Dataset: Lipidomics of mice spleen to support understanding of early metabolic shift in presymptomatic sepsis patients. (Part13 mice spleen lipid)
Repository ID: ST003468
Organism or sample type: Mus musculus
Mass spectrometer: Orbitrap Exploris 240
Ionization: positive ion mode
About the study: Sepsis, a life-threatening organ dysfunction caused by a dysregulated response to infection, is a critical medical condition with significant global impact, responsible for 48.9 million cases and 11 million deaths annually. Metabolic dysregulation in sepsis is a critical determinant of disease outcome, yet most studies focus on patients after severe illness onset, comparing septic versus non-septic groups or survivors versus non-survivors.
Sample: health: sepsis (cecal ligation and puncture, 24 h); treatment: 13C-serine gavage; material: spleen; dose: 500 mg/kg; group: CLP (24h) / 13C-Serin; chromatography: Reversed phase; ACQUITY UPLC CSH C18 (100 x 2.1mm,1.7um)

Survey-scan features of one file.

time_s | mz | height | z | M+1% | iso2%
750 | 1011.327 | 3.8e5 | 1 | 83 | 54
751 | 940.284 | 7.1e5 | 1 | 45 | -
751 | 791.626 | 5.5e5 | - | - | -
751 | 937.345 | 4.6e5 | - | - | -
752 | 922.329 | 2.7e6 | - | - | -
752 | 668.263 | 2.2e6 | 1 | 58 | 44
752 | 813.675 | 1.9e6 | - | - | -
752 | 728.559 | 9.7e5 | 1 | 42 | 23
752 | 938.284 | 7.0e5 | - | - | -
752 | 925.327 | 3.0e5 | - | - | -
753 | 355.070 | 6.6e5 | 1 | 30 | 23
753 | 1072.234 | 5.6e5 | - | - | -
753 | 833.652 | 5.0e5 | 1 | 49 | -
753 | 894.205 | 4.2e5 | - | - | -
753 | 1088.251 | 2.9e5 | 1 | 81 | -
753 | 754.575 | 1.8e6 | 1 | 50 | 14
753 | 923.330 | 1.5e6 | - | - | -
753 | 1100.266 | 1.4e6 | - | - | -
753 | 1103.265 | 8.4e5 | - | - | -
753 | 933.324 | 7.7e5 | - | - | -
753 | 634.541 | 6.8e5 | 1 | 51 | -
753 | 1073.237 | 6.2e5 | 1 | 92 | 50
753 | 814.679 | 5.0e5 | 1 | 25 | -
753 | 639.496 | 4.5e5 | 1 | 47 | -
753 | 915.229 | 4.3e5 | - | - | -
753 | 938.341 | 2.9e5 | 1 | 44 | -
754 | 299.062 | 6.0e5 | - | - | -
754 | 810.598 | 5.8e5 | 1 | 33 | -
754 | 894.390 | 3.7e5 | - | - | -
755 | 948.361 | 2.7e6 | 1 | 91 | 78
755 | 934.341 | 1.2e6 | 1 | 82 | -
755 | 919.310 | 5.0e5 | - | - | -
755 | 1086.247 | 3.7e5 | - | - | -
755 | 655.470 | 3.2e5 | 1 | 51 | -
755 | 1101.267 | 1.3e6 | 1 | 93 | -
755 | 815.213 | 7.5e5 | 1 | 72 | 59
755 | 1104.263 | 4.8e5 | - | - | -
755 | 359.028 | 3.4e5 | - | - | -
755 | 268.978 | 2.9e5 | - | - | -
756 | 202.078 | 2.0e6 | 1 | 13 | -
756 | 899.294 | 1.0e6 | 1 | 28 | -
756 | 203.086 | 4.3e5 | - | - | -
757 | 785.654 | 9.0e5 | 1 | 46 | -
757 | 924.327 | 7.6e5 | - | - | -
757 | 914.232 | 5.0e5 | - | - | -
757 | 1087.250 | 3.3e5 | - | - | -
759 | 964.301 | 1.7e6 | 1 | 84 | 78
759 | 780.591 | 4.4e5 | 1 | 60 | -
759 | 282.905 | 3.1e5 | - | - | -
765 | 991.183 | 6.8e5 | 1 | 64 | -
765 | 1011.252 | 6.2e5 | - | - | -
765 | 1010.252 | 5.1e5 | - | - | -
765 | 1025.264 | 2.8e5 | - | - | -
767 | 990.188 | 5.4e5 | - | - | -
767 | 1008.165 | 6.8e5 | - | - | -
767 | 1031.281 | 2.8e5 | - | - | -
768 | 718.295 | 4.0e5 | 1 | 38 | -
769 | 818.279 | 2.1e6 | 1 | 78 | 58
769 | 1005.166 | 1.2e6 | - | - | -
769 | 990.239 | 8.6e5 | 1 | 22 | -
769 | 741.195 | 2.1e6 | 1 | 71 | 56
771 | 818.565 | 4.0e5 | - | - | -
772 | 660.553 | 3.8e5 | 1 | 43 | -
777 | 566.551 | 7.0e5 | 1 | 41 | 12
777 | 668.263 | 3.5e5 | 1 | 61 | 34
777 | 548.540 | 4.0e5 | - | - | -
778 | 588.533 | 3.2e5 | 1 | 46 | -
781 | 864.648 | 1.2e6 | 1 | 52 | -
781 | 838.633 | 8.2e5 | 1 | 54 | -
783 | 1005.167 | 1.8e6 | 1 | 95 | 89
783 | 991.187 | 1.4e6 | 1 | 63 | 36
784 | 814.633 | 2.6e6 | 1 | 52 | 16
784 | 990.189 | 1.4e6 | - | - | -
784 | 1072.234 | 1.3e6 | 1 | 102 | -
784 | 967.211 | 1.0e6 | - | - | -
784 | 879.159 | 3.2e5 | 1 | 52 | -
784 | 1010.326 | 2.8e5 | 1 | 99 | 83
784 | 1026.283 | 2.5e6 | 1 | 96 | 85
784 | 877.161 | 3.5e5 | - | - | -
784 | 878.162 | 3.4e5 | - | - | -
784 | 720.557 | 3.0e5 | 1 | 41 | -
785 | 969.209 | 1.0e6 | - | - | -
785 | 989.187 | 9.9e5 | - | - | -
785 | 1075.233 | 7.4e5 | 1 | 53 | 22
785 | 1049.210 | 7.1e5 | 1 | 32 | -
785 | 1087.250 | 6.8e5 | - | - | -
785 | 730.575 | 5.0e5 | 1 | 52 | -
786 | 908.239 | 3.0e6 | 1 | 85 | 75
786 | 1065.133 | 3.0e5 | 1 | 100 | -
787 | 1120.223 | 4.6e5 | 1 | 71 | -
788 | 610.541 | 2.7e6 | 1 | 43 | 10
788 | 615.496 | 1.8e6 | 1 | 41 | -
788 | 1193.315 | 1.2e6 | - | - | -
788 | 631.471 | 7.9e5 | - | - | -
788 | 1163.290 | 6.1e5 | 1 | 101 | 64
788 | 664.458 | 5.6e5 | - | - | -
788 | 1118.224 | 5.4e5 | - | - | -
788 | 1176.293 | 4.8e5 | - | - | -
788 | 482.405 | 3.8e5 | - | - | -
788 | 832.611 | 3.7e5 | - | - | -
788 | 767.565 | 3.0e5 | - | - | -
788 | 834.615 | 2.8e5 | - | - | -
788 | 1224.325 | 2.8e5 | - | - | -
788 | 835.258 | 1.4e6 | - | - | -
788 | 834.257 | 1.3e6 | - | - | -
788 | 998.292 | 1.0e6 | - | - | -
788 | 1059.257 | 7.1e5 | 1 | 96 | -
788 | 1257.188 | 7.0e5 | 1 | 68 | 32
788 | 1139.256 | 5.6e5 | 1 | 41 | -
788 | 871.310 | 3.8e5 | - | - | -
788 | 967.316 | 3.5e5 | - | - | -
788 | 1195.314 | 3.5e5 | - | - | -
788 | 966.317 | 3.3e5 | - | - | -
788 | 954.264 | 3.2e5 | - | - | -
788 | 600.469 | 2.7e5 | - | - | -
789 | 651.145 | 2.1e6 | - | - | -
789 | 802.284 | 1.3e6 | - | - | -
789 | 803.287 | 1.1e6 | 1 | 61 | -
789 | 795.182 | 1.1e6 | - | - | -
789 | 708.512 | 1.1e6 | - | - | -
789 | 1312.250 | 1.0e6 | - | - | -
789 | 796.183 | 1.0e6 | 1 | 72 | -
789 | 653.144 | 9.4e5 | - | - | -
789 | 800.271 | 6.3e5 | - | - | -
789 | 952.262 | 4.3e5 | - | - | -
789 | 304.300 | 3.6e5 | - | - | -
790 | 824.653 | 1.9e6 | 1 | 58 | -
790 | 1254.282 | 1.3e6 | - | - | -
791 | 840.650 | 2.5e6 | 1 | 56 | -
791 | 371.101 | 2.0e6 | - | - | -
791 | 752.555 | 1.7e6 | - | - | -
791 | 1009.739 | 1.7e6 | - | - | -
791 | 360.362 | 1.3e6 | - | - | -
791 | 227.448 | 1.2e6 | - | - | -
792 | 268.978 | 3.7e6 | - | - | -
792 | 1073.114 | 3.4e6 | 3 | 286 | -
792 | 285.010 | 3.4e6 | - | - | -
792 | 1075.428 | 3.1e6 | - | - | -
792 | 1098.322 | 2.5e6 | - | - | -
792 | 1057.287 | 2.5e6 | - | - | -
792 | 268.081 | 2.1e6 | - | - | -
792 | 1190.316 | 2.0e6 | 1 | 93 | -
792 | 745.548 | 2.0e6 | - | - | -
792 | 1086.322 | 2.0e6 | 1 | 76 | 108
792 | 268.331 | 1.9e6 | - | - | -
792 | 268.581 | 1.8e6 | - | - | -
792 | 836.615 | 1.8e6 | - | - | -
792 | 268.072 | 1.7e6 | - | - | -
792 | 268.323 | 1.5e6 | - | - | -
792 | 225.043 | 1.4e6 | - | - | -
792 | 764.568 | 1.4e6 | - | - | -
792 | 890.660 | 1.3e6 | - | - | -
792 | 429.089 | 1.3e6 | - | - | -
792 | 268.822 | 1.1e6 | - | - | -
792 | 817.604 | 1.5e6 | 2 | 126 | -
792 | 268.830 | 1.3e6 | - | - | -
792 | 308.026 | 1.3e6 | - | - | -
792 | 779.575 | 1.1e6 | - | - | -
792 | 787.077 | 9.2e5 | - | - | -
792 | 227.022 | 8.2e5 | - | - | -
793 | 774.566 | 3.3e6 | - | - | -
793 | 1192.316 | 2.4e6 | - | - | -
793 | 768.554 | 1.8e6 | - | - | -
793 | 830.607 | 1.1e6 | - | - | -
793 | 227.453 | 7.5e5 | - | - | -
794 | 1058.255 | 3.8e6 | 1 | 88 | 79
794 | 812.472 | 1.4e6 | - | - | -
794 | 750.554 | 1.0e6 | - | - | -
794 | 657.486 | 2.1e6 | - | - | -
794 | 876.304 | 1.9e6 | - | - | -
794 | 877.305 | 1.9e6 | 1 | 87 | -
794 | 805.216 | 1.8e6 | - | - | -
794 | 832.611 | 1.4e6 | - | - | -
794 | 826.982 | 1.4e6 | - | - | -
794 | 801.588 | 1.4e6 | - | - | -
794 | 823.605 | 1.0e6 | - | - | -
794 | 814.348 | 9.7e5 | - | - | -
794 | 840.117 | 8.0e5 | - | - | -
794 | 773.588 | 6.6e5 | - | - | -
794 | 798.089 | 6.1e5 | - | - | -
795 | 722.528 | 1.7e6 | - | - | -
795 | 737.214 | 1.1e6 | - | - | -
795 | 861.631 | 1.0e6 | - | - | -
795 | 859.630 | 9.2e5 | - | - | -
795 | 751.557 | 9.1e5 | - | - | -
795 | 869.643 | 7.3e5 | - | - | -
795 | 851.673 | 6.7e5 | - | - | -
795 | 827.107 | 6.7e5 | - | - | -
795 | 805.341 | 6.0e5 | - | - | -
795 | 819.978 | 5.8e5 | - | - | -
796 | 834.258 | 2.1e6 | 1 | 80 | 74
796 | 766.572 | 1.2e6 | - | - | -
796 | 788.577 | 1.1e6 | - | - | -
796 | 776.574 | 1.0e6 | - | - | -
796 | 618.582 | 9.4e5 | - | - | -
796 | 821.605 | 9.1e5 | - | - | -
796 | 796.336 | 8.4e5 | - | - | -
796 | 801.711 | 7.1e5 | - | - | -
796 | 774.454 | 6.9e5 | - | - | -
796 | 759.780 | 6.1e5 | - | - | -
